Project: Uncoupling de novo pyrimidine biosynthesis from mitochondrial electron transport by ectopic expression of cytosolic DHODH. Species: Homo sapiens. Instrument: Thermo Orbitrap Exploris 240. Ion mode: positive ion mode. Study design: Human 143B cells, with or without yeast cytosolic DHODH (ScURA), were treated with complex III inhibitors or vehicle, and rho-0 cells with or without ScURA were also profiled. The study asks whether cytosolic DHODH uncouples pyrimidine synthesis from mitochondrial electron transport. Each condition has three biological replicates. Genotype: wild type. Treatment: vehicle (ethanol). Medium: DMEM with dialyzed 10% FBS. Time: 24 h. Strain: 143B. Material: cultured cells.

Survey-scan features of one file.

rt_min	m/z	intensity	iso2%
7.25	103.058	1.1e6	-
7.25	414.102	1.0e6	-
7.25	335.095	6.6e5	-
7.25	436.084	5.5e5	-
7.25	257.895	3.2e5	-
7.25	106.086	2.9e5	-
7.25	163.071	2.5e5	-
7.25	161.092	2.5e5	-
7.25	198.953	2.2e5	-
7.25	98.060	1.4e5	-
7.26	64.527	1.3e6	-
7.26	71.073	7.4e5	-
7.26	208.061	7.3e5	-
7.26	226.925	6.9e5	-
7.26	391.102	6.5e5	-
7.26	64.778	5.1e5	-
7.26	211.962	4.9e5	-
7.26	383.116	4.8e5	-
7.26	98.984	4.2e5	-
7.26	60.081	4.1e5	-
7.26	291.119	3.4e5	-
7.26	166.063	3.1e5	-
7.26	71.073	2.9e5	-
7.28	269.095	1.1e6	-
7.28	124.999	7.7e5	-
7.28	688.115	6.5e5	-
7.28	86.096	5.0e5	-
7.28	445.163	4.9e5	-
7.28	98.985	4.9e5	-
7.28	306.062	4.8e5	-
7.28	258.329	4.2e5	-
7.28	257.890	3.4e5	-
7.28	187.126	3.0e5	-
7.28	86.097	3.0e5	-
7.28	299.258	3.0e5	-
7.28	375.199	2.9e5	-
7.28	235.080	2.7e5	-
7.28	269.211	2.5e5	-
7.28	433.088	2.2e5	-
7.28	175.096	1.6e5	-
7.29	277.084	1.3e6	-
7.29	190.107	1.2e6	-
7.29	469.198	9.3e5	-
7.29	221.019	8.6e5	-
7.29	397.646	7.7e5	-
7.29	405.635	6.1e5	-
7.29	284.107	5.3e5	-
7.29	241.155	3.7e5	-
7.29	284.171	2.9e5	-
7.31	526.198	1.2e6	-
7.31	491.180	1.2e6	-
7.31	258.088	5.7e5	-
7.31	238.564	3.9e5	-
7.32	116.071	1.1e6	-
7.32	146.165	8.6e5	-
7.32	166.086	6.7e5	-
7.32	250.051	4.5e5	-
7.32	72.081	3.6e5	-
7.32	216.067	2.4e5	-
7.32	240.143	2.4e5	-
7.32	405.144	1.6e5	-
7.32	225.196	1.6e5	-
7.34	389.180	3.9e5	-
7.34	148.004	2.9e5	-
7.34	635.102	1.8e5	-
7.34	178.107	1.1e5	-
7.36	84.044	1.1e6	-
7.36	192.040	3.3e5	-
7.36	405.107	1.3e5	-
7.37	126.022	1.0e6	-
7.37	230.096	8.3e5	-
7.37	148.043	3.2e5	-
7.37	133.074	3.1e5	-
7.37	226.180	2.6e5	-
7.37	317.193	1.5e5	-
7.39	176.092	7.8e5	-
7.39	686.099	5.5e5	-
7.39	132.080	1.9e5	-
7.39	195.106	1.4e5	-
7.39	213.101	1.3e5	-
7.40	185.032	2.7e5	-
7.40	789.131	1.7e5	-
7.40	759.169	1.2e5	-
7.42	405.209	9.2e5	-
7.42	587.176	3.6e5	-
7.42	252.144	1.5e5	-
7.42	251.069	1.4e5	-
7.43	147.051	2.1e5	-
7.43	74.015	1.1e5	-
7.45	195.123	6.6e5	-
7.45	541.161	2.2e5	-
7.45	659.139	1.7e5	-
7.45	350.290	1.6e5	-
7.45	199.169	8.2e4	-
7.45	115.123	7.1e4	-
7.46	346.047	4.5e5	-
7.46	801.170	2.2e5	-
7.46	387.153	1.3e5	-
7.46	90.091	1.1e5	-
7.46	227.201	9.3e4	-
